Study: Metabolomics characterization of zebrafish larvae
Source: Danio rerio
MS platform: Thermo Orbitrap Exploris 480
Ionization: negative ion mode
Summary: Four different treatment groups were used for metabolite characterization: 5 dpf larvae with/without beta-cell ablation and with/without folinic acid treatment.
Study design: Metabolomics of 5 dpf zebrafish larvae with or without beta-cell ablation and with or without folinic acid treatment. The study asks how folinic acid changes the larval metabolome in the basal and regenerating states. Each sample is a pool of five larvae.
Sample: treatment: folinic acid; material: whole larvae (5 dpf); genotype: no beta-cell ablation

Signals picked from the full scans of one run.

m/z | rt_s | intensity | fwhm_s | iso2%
225.017 | 162 | 1.2e5 | 5 | -
431.229 | 162 | 7.2e4 | 5 | -
176.850 | 162 | 5.7e4 | 5 | -
326.270 | 163 | 4.0e5 | 20 | -
171.848 | 163 | 4.0e5 | 8 | -
220.767 | 163 | 3.9e5 | 6 | -
246.992 | 163 | 3.2e5 | 6 | -
787.652 | 163 | 2.8e5 | 18 | -
313.696 | 163 | 2.7e5 | 5 | -
747.519 | 163 | 2.6e5 | 14 | 11
159.103 | 163 | 2.5e5 | 5 | -
833.518 | 163 | 2.5e5 | 7 | -
859.532 | 163 | 2.5e5 | 9 | -
401.161 | 163 | 2.5e5 | 4 | -
167.028 | 163 | 2.4e5 | 5 | -
336.149 | 163 | 2.2e5 | 3 | -
786.649 | 163 | 2.0e5 | 14 | -
98.172 | 163 | 1.4e5 | 7 | -
411.114 | 163 | 1.3e5 | 4 | -
122.033 | 163 | 1.3e5 | 2 | -
454.329 | 163 | 1.3e5 | 7 | -
409.117 | 163 | 1.2e5 | 5 | -
145.087 | 163 | 1.2e5 | 13 | -
181.842 | 163 | 1.1e5 | 7 | -
179.844 | 163 | 1.1e5 | 6 | -
309.700 | 163 | 1.0e5 | 7 | -
325.083 | 163 | 1.0e5 | 4 | -
305.679 | 163 | 1.0e5 | 3 | -
871.531 | 163 | 1.0e5 | 15 | -
773.535 | 163 | 9.7e4 | 5 | -
280.123 | 163 | 9.4e4 | 6 | -
298.959 | 163 | 9.4e4 | 12 | -
333.192 | 163 | 8.5e4 | 5 | -
393.007 | 163 | 8.3e4 | 5 | -
384.185 | 163 | 7.9e4 | 5 | -
98.283 | 163 | 6.7e4 | 5 | -
92.838 | 163 | 6.5e4 | 12 | -
173.118 | 163 | 4.2e5 | 3 | -
157.087 | 163 | 3.5e5 | 5 | -
216.981 | 163 | 2.6e5 | 3 | -
264.935 | 163 | 2.5e5 | 5 | -
266.933 | 163 | 2.2e5 | 6 | -
258.782 | 163 | 2.0e5 | 12 | -
298.941 | 163 | 1.7e5 | 5 | -
187.134 | 163 | 1.7e5 | 5 | -
226.021 | 163 | 1.5e5 | 3 | -
300.939 | 163 | 1.4e5 | 5 | -
507.202 | 163 | 1.4e5 | 4 | -
299.187 | 163 | 1.4e5 | 5 | -
201.041 | 163 | 1.3e5 | 6 | -
519.203 | 163 | 1.2e5 | 6 | -
260.780 | 163 | 1.2e5 | 12 | -
387.145 | 163 | 1.2e5 | 5 | -
165.056 | 163 | 1.2e5 | 9 | -
256.784 | 163 | 1.2e5 | 12 | -
301.166 | 163 | 1.2e5 | 5 | -
278.107 | 163 | 1.0e5 | 5 | -
384.102 | 163 | 8.9e4 | 4 | -
322.133 | 163 | 8.1e4 | 4 | -
296.962 | 163 | 7.2e4 | 13 | -
167.020 | 163 | 7.1e4 | 4 | -
174.086 | 163 | 7.1e4 | 7 | -
225.113 | 163 | 6.9e4 | 14 | -
519.260 | 163 | 6.7e4 | 5 | -
342.059 | 163 | 5.4e4 | 4 | -
183.502 | 164 | 1.8e5 | 5 | -
397.114 | 164 | 1.4e5 | 6 | -
292.094 | 164 | 1.0e5 | 4 | -
334.133 | 164 | 1.0e5 | 5 | -
167.035 | 164 | 8.4e4 | 5 | -
172.106 | 164 | 7.5e4 | 8 | -
368.011 | 164 | 6.5e4 | 3 | -
106.986 | 164 | 5.4e4 | 31 | -
173.046 | 164 | 5.3e4 | 7 | -
310.097 | 165 | 2.7e5 | 4 | -
184.001 | 165 | 2.7e5 | 8 | -
189.077 | 165 | 1.9e5 | 4 | -
392.084 | 165 | 1.3e5 | 4 | -
138.050 | 165 | 7.4e4 | 11 | -
196.536 | 165 | 6.8e4 | 5 | -
285.171 | 165 | 6.6e4 | 9 | -
199.098 | 165 | 4.2e5 | 5 | -
186.067 | 165 | 2.0e5 | 5 | -
247.003 | 165 | 1.6e5 | 3 | -
117.092 | 165 | 1.5e5 | 4 | -
286.969 | 165 | 1.3e5 | 6 | -
313.050 | 165 | 6.9e4 | 6 | -
340.143 | 165 | 5.8e4 | 3 | -
384.061 | 165 | 5.4e4 | 4 | -
231.124 | 166 | 5.5e5 | 4 | -
229.145 | 166 | 5.3e5 | 7 | -
261.008 | 166 | 3.5e5 | 5 | -
275.150 | 166 | 1.2e5 | 5 | -
265.110 | 166 | 1.2e5 | 6 | -
211.134 | 166 | 1.0e5 | 5 | -
255.124 | 166 | 9.8e4 | 7 | -
270.117 | 166 | 7.8e4 | 9 | -
197.082 | 166 | 7.2e4 | 5 | -
897.549 | 166 | 6.3e4 | 15 | -
135.042 | 166 | 5.3e4 | 16 | -
311.071 | 167 | 2.3e5 | 4 | -
183.103 | 167 | 2.2e5 | 8 | -
153.086 | 167 | 1.2e5 | 8 | -
192.034 | 167 | 1.0e5 | 4 | -
127.004 | 167 | 1.0e5 | 3 | -
172.528 | 167 | 6.4e4 | 4 | -
344.117 | 167 | 5.4e4 | 3 | -
142.981 | 167 | 5.9e5 | 6 | -
101.024 | 167 | 4.0e5 | 5 | -
224.060 | 167 | 1.0e5 | 4 | -
143.483 | 167 | 8.7e4 | 4 | -
303.138 | 167 | 7.7e4 | 4 | -
143.979 | 167 | 6.4e4 | 5 | -
118.016 | 167 | 6.2e4 | 15 | -
88.004 | 168 | 4.4e5 | 22 | -
193.051 | 168 | 2.1e5 | 4 | -
294.062 | 168 | 1.7e5 | 4 | -
241.108 | 168 | 1.5e5 | 7 | -
170.082 | 168 | 1.3e5 | 5 | -
168.041 | 168 | 1.3e5 | 4 | -
216.012 | 168 | 1.3e5 | 5 | -
224.026 | 168 | 1.2e5 | 4 | -
537.213 | 168 | 8.6e4 | 8 | -
132.929 | 168 | 8.5e4 | 16 | -
316.991 | 168 | 6.2e4 | 4 | -
391.197 | 168 | 6.1e4 | 7 | -
399.145 | 169 | 2.8e5 | 3 | -
265.978 | 169 | 2.6e5 | 4 | -
475.066 | 169 | 2.5e5 | 4 | -
267.976 | 169 | 2.5e5 | 4 | -
106.041 | 169 | 2.2e5 | 7 | -
204.067 | 169 | 1.9e5 | 5 | -
300.157 | 169 | 1.7e5 | 5 | -
246.073 | 169 | 1.7e5 | 3 | -
112.015 | 169 | 1.4e5 | 7 | -
146.908 | 169 | 1.1e5 | 8 | -
250.075 | 169 | 1.1e5 | 5 | -
364.123 | 169 | 1.1e5 | 4 | -
220.055 | 169 | 1.1e5 | 4 | -
287.150 | 169 | 1.0e5 | 7 | -
245.096 | 169 | 9.4e4 | 3 | -
92.727 | 169 | 9.4e4 | 7 | -
379.252 | 169 | 9.3e4 | 12 | -
472.114 | 169 | 8.1e4 | 3 | -
550.279 | 169 | 8.1e4 | 3 | -
216.830 | 169 | 5.8e4 | 7 | -
375.202 | 169 | 5.7e4 | 5 | -
477.590 | 169 | 5.7e4 | 4 | -
157.014 | 169 | 5.6e4 | 4 | -
313.636 | 169 | 5.4e4 | 3 | -
201.077 | 169 | 5.3e4 | 14 | -
238.076 | 169 | 5.5e5 | 3 | -
79.030 | 169 | 4.6e5 | 19 | -
251.059 | 169 | 4.6e5 | 6 | -
264.091 | 169 | 4.3e5 | 4 | -
378.167 | 169 | 3.8e5 | 3 | -
222.029 | 169 | 3.0e5 | 5 | -
204.104 | 169 | 2.4e5 | 6 | -
378.069 | 169 | 2.2e5 | 3 | -
165.019 | 169 | 2.1e5 | 13 | -
241.073 | 169 | 2.1e5 | 4 | -
172.958 | 169 | 2.0e5 | 5 | -
233.030 | 169 | 1.6e5 | 4 | -
236.093 | 169 | 1.6e5 | 3 | -
297.058 | 169 | 1.4e5 | 3 | -
266.107 | 169 | 1.4e5 | 5 | -
286.204 | 169 | 1.3e5 | 3 | -
257.139 | 169 | 1.3e5 | 5 | -
200.057 | 169 | 1.2e5 | 3 | -
291.145 | 169 | 1.1e5 | 5 | -
169.087 | 169 | 1.1e5 | 5 | -
257.102 | 169 | 1.0e5 | 4 | -
271.155 | 169 | 9.7e4 | 5 | -
226.145 | 169 | 9.4e4 | 5 | -
223.798 | 169 | 9.2e4 | 5 | -
189.529 | 169 | 9.2e4 | 3 | -
329.270 | 169 | 8.9e4 | 11 | -
215.129 | 169 | 8.5e4 | 7 | -
413.182 | 169 | 8.3e4 | 3 | -
207.103 | 169 | 8.0e4 | 3 | -
489.082 | 169 | 7.4e4 | 5 | -
171.030 | 169 | 6.5e4 | 7 | -
331.158 | 169 | 6.3e4 | 3 | -
431.229 | 169 | 5.4e4 | 4 | -
288.055 | 170 | 5.3e5 | 3 | -
193.035 | 170 | 5.3e5 | 4 | -
255.078 | 170 | 4.3e5 | 4 | -
265.075 | 170 | 3.6e5 | 5 | -
114.936 | 170 | 3.1e5 | 18 | -
309.280 | 170 | 2.7e5 | 13 | -
319.140 | 170 | 2.2e5 | 5 | -
217.108 | 170 | 2.0e5 | 5 | -
343.149 | 170 | 2.0e5 | 3 | -
271.039 | 170 | 1.5e5 | 3 | -
214.833 | 170 | 1.5e5 | 7 | -
248.060 | 170 | 1.4e5 | 5 | -
444.123 | 170 | 1.4e5 | 3 | -
116.934 | 170 | 1.4e5 | 18 | -
191.020 | 170 | 1.3e5 | 5 | -
212.835 | 170 | 1.2e5 | 7 | -
280.119 | 170 | 1.1e5 | 3 | -
201.113 | 170 | 1.0e5 | 7 | -
237.088 | 170 | 9.5e4 | 5 | -
447.260 | 170 | 8.1e4 | 5 | -
221.073 | 170 | 8.0e4 | 5 | -
225.077 | 170 | 6.7e4 | 3 | -
405.213 | 170 | 6.2e4 | 3 | -
175.098 | 170 | 6.0e4 | 3 | -
105.038 | 170 | 6.0e4 | 6 | -
226.065 | 170 | 5.8e4 | 3 | -
213.077 | 170 | 5.6e4 | 12 | -
225.796 | 170 | 5.3e4 | 5 | -
123.902 | 171 | 4.1e5 | 8 | -
297.088 | 171 | 2.5e5 | 3 | -
125.900 | 171 | 1.9e5 | 7 | -
322.123 | 171 | 1.9e5 | 3 | -
286.003 | 171 | 1.6e5 | 4 | -
245.103 | 171 | 1.4e5 | 5 | -
296.096 | 171 | 1.3e5 | 3 | -
228.084 | 171 | 1.2e5 | 3 | -
578.135 | 171 | 1.0e5 | 3 | -
182.004 | 171 | 9.3e4 | 21 | -
200.104 | 171 | 8.5e4 | 3 | -
143.071 | 171 | 7.7e4 | 7 | -
128.018 | 171 | 7.6e4 | 3 | -
188.002 | 171 | 7.1e4 | 7 | -
221.800 | 171 | 6.5e4 | 5 | -
273.134 | 171 | 6.5e4 | 14 | -
139.004 | 171 | 5.6e4 | 10 | -
503.196 | 171 | 5.5e5 | 4 | -
530.288 | 171 | 5.3e5 | 4 | -
97.030 | 171 | 4.6e5 | 3 | -
359.092 | 171 | 4.4e5 | 4 | -
529.786 | 171 | 2.4e5 | 4 | -
192.067 | 171 | 2.3e5 | 5 | -
760.513 | 171 | 2.3e5 | 16 | -
282.081 | 171 | 1.9e5 | 4 | -
157.051 | 171 | 1.9e5 | 6 | -
342.141 | 171 | 1.8e5 | 4 | -
358.670 | 171 | 1.4e5 | 3 | -
529.285 | 171 | 1.3e5 | 4 | -
267.056 | 171 | 1.2e5 | 3 | -
220.065 | 171 | 1.1e5 | 4 | -
196.141 | 171 | 1.0e5 | 3 | -
215.092 | 171 | 7.2e4 | 15 | -
259.119 | 171 | 6.1e4 | 7 | -
206.082 | 172 | 4.7e5 | 3 | -
75.009 | 172 | 1.7e5 | 10 | -
375.143 | 172 | 1.6e5 | 3 | -
230.013 | 172 | 1.1e5 | 4 | -
187.098 | 172 | 1.1e5 | 11 | -
202.108 | 172 | 1.0e5 | 3 | -
180.062 | 172 | 6.3e4 | 3 | -
189.113 | 172 | 5.7e4 | 3 | -
568.268 | 173 | 5.0e5 | 5 | 13
266.015 | 173 | 4.7e5 | 17 | -
643.289 | 173 | 3.8e5 | 3 | -
493.245 | 173 | 3.7e5 | 4 | -
308.118 | 173 | 3.5e5 | 4 | -
599.320 | 173 | 3.4e5 | 4 | -
514.284 | 173 | 3.3e5 | 3 | -
276.074 | 173 | 3.2e5 | 3 | -
600.329 | 173 | 2.9e5 | 4 | -
389.055 | 173 | 2.9e5 | 34 | -
489.180 | 173 | 2.6e5 | 4 | -
163.025 | 173 | 2.5e5 | 3 | -
475.164 | 173 | 2.2e5 | 3 | -
160.025 | 173 | 2.1e5 | 3 | -
171.066 | 173 | 2.0e5 | 5 | -
211.098 | 173 | 2.0e5 | 6 | -
103.004 | 173 | 1.8e5 | 12 | -
307.031 | 173 | 1.8e5 | 3 | -
632.347 | 173 | 1.5e5 | 4 | -
228.034 | 173 | 1.5e5 | 3 | -
177.040 | 173 | 1.5e5 | 3 | -
261.134 | 173 | 1.5e5 | 5 | -
327.233 | 173 | 1.4e5 | 4 | -
554.346 | 173 | 1.4e5 | 4 | -
459.098 | 173 | 1.3e5 | 5 | -
301.636 | 173 | 1.3e5 | 4 | -
319.176 | 173 | 1.3e5 | 4 | -
566.347 | 173 | 1.2e5 | 3 | -
535.315 | 173 | 1.2e5 | 4 | -
602.302 | 173 | 1.2e5 | 4 | -
208.065 | 173 | 1.1e5 | 7 | -
554.288 | 173 | 1.1e5 | 3 | -
299.621 | 173 | 1.1e5 | 3 | -
344.157 | 173 | 1.0e5 | 6 | -
162.023 | 173 | 9.9e4 | 9 | -
443.092 | 173 | 9.7e4 | 3 | -
310.133 | 173 | 8.0e4 | 9 | -
403.140 | 173 | 7.7e4 | 4 | -
403.197 | 173 | 7.7e4 | 8 | -
313.120 | 173 | 7.6e4 | 3 | -
333.174 | 173 | 7.6e4 | 3 | -
299.083 | 173 | 6.7e4 | 3 | -
239.093 | 173 | 6.6e4 | 9 | -
390.171 | 173 | 5.7e4 | 3 | -
202.091 | 173 | 5.6e4 | 5 | -
379.999 | 173 | 5.5e4 | 4 | -
496.268 | 173 | 6.0e5 | 5 | 63
561.331 | 173 | 5.5e5 | 4 | -
524.300 | 173 | 5.3e5 | 4 | -
537.331 | 173 | 4.3e5 | 4 | -
266.103 | 173 | 4.2e5 | 4 | -
586.314 | 173 | 3.3e5 | 4 | -
531.300 | 173 | 2.7e5 | 5 | -
356.098 | 173 | 2.6e5 | 4 | -
563.347 | 173 | 2.4e5 | 4 | -
446.139 | 173 | 2.3e5 | 5 | -
571.289 | 173 | 2.2e5 | 4 | -
564.329 | 173 | 2.2e5 | 4 | -
597.305 | 173 | 2.1e5 | 3 | -
595.289 | 173 | 1.9e5 | 3 | -
540.331 | 173 | 1.9e5 | 4 | -
881.518 | 173 | 1.8e5 | 3 | -
172.007 | 173 | 1.7e5 | 9 | -
607.349 | 173 | 1.5e5 | 3 | -
459.141 | 173 | 1.5e5 | 4 | -
522.284 | 173 | 1.4e5 | 4 | -
352.155 | 173 | 1.4e5 | 5 | -
283.636 | 173 | 1.3e5 | 3 | -
806.498 | 173 | 1.2e5 | 3 | -
306.055 | 173 | 1.2e5 | 3 | -
276.628 | 173 | 1.2e5 | 3 | -
206.046 | 173 | 1.2e5 | 3 | -
578.346 | 173 | 1.1e5 | 3 | -
277.122 | 173 | 1.1e5 | 3 | -
611.379 | 173 | 1.0e5 | 6 | -
585.329 | 173 | 8.7e4 | 3 | -
476.278 | 173 | 8.4e4 | 3 | -
452.278 | 173 | 8.2e4 | 4 | -
487.082 | 173 | 7.9e4 | 3 | -
156.895 | 173 | 7.5e4 | 20 | -
215.050 | 173 | 7.5e4 | 5 | -
158.082 | 173 | 7.3e4 | 21 | -
591.318 | 173 | 7.0e4 | 4 | -
397.114 | 173 | 6.2e4 | 3 | -
279.233 | 173 | 6.1e4 | 7 | -
290.644 | 173 | 5.7e4 | 3 | -
287.143 | 174 | 6.1e5 | 5 | -
432.678 | 174 | 7.9e4 | 3 | -
348.157 | 174 | 7.8e4 | 4 | -
248.096 | 174 | 5.8e4 | 22 | -
137.024 | 174 | 5.6e4 | 16 | -
461.114 | 175 | 4.6e5 | 5 | -
481.246 | 175 | 2.8e5 | 7 | -
257.049 | 175 | 1.2e5 | 16 | -
721.398 | 175 | 8.4e4 | 5 | -
741.902 | 175 | 8.3e4 | 4 | -
605.333 | 175 | 7.8e4 | 7 | -
745.384 | 175 | 7.0e4 | 3 | -
372.130 | 175 | 6.0e5 | 7 | -
386.146 | 175 | 2.6e5 | 7 | -
96.970 | 175 | 2.4e5 | 4 | -
480.239 | 175 | 2.0e5 | 5 | -
467.231 | 175 | 1.6e5 | 4 | -
170.021 | 176 | 5.2e5 | 17 | -
85.030 | 176 | 4.6e5 | 5 | -
362.101 | 176 | 4.1e5 | 6 | 29
95.025 | 176 | 3.3e5 | 98 | -
134.061 | 176 | 2.5e5 | 12 | -
280.086 | 176 | 9.1e4 | 20 | -
236.010 | 176 | 5.3e4 | 10 | -
104.025 | 177 | 3.4e5 | 25 | -
343.206 | 177 | 1.7e5 | 5 | -
214.028 | 177 | 1.0e5 | 12 | -
216.023 | 177 | 6.1e4 | 30 | -
87.009 | 177 | 2.6e5 | 4 | -
106.986 | 177 | 7.2e4 | 8 | -
282.010 | 177 | 5.8e4 | 15 | -
96.970 | 178 | 2.7e5 | 22 | -
278.090 | 178 | 2.2e5 | 14 | -
109.986 | 178 | 1.6e5 | 12 | -
124.002 | 178 | 1.5e5 | 38 | -
246.038 | 178 | 1.4e5 | 11 | -
172.098 | 178 | 1.3e5 | 15 | -
178.061 | 178 | 8.4e4 | 9 | -
332.045 | 179 | 5.1e5 | 12 | -
215.020 | 179 | 4.1e5 | 60 | -
744.519 | 179 | 3.0e5 | 17 | -
200.129 | 179 | 1.3e5 | 12 | -
786.530 | 179 | 1.2e5 | 7 | -
144.923 | 179 | 1.1e5 | 27 | -
357.109 | 179 | 8.7e4 | 8 | -
321.046 | 179 | 8.0e4 | 7 | -
179.038 | 179 | 7.3e4 | 43 | -
132.868 | 179 | 7.1e4 | 23 | -
861.549 | 180 | 2.6e5 | 20 | -
100.934 | 180 | 1.4e5 | 20 | -
117.929 | 180 | 1.2e5 | 37 | -
119.035 | 180 | 1.2e5 | 17 | -
848.544 | 180 | 1.0e5 | 18 | -
888.564 | 180 | 8.4e4 | 23 | -
277.976 | 180 | 6.6e4 | 8 | -
91.004 | 180 | 6.5e4 | 38 | -
270.008 | 180 | 6.1e4 | 15 | -
282.098 | 180 | 5.7e4 | 6 | -
184.036 | 180 | 5.6e4 | 9 | -
248.005 | 180 | 1.5e5 | 35 | -
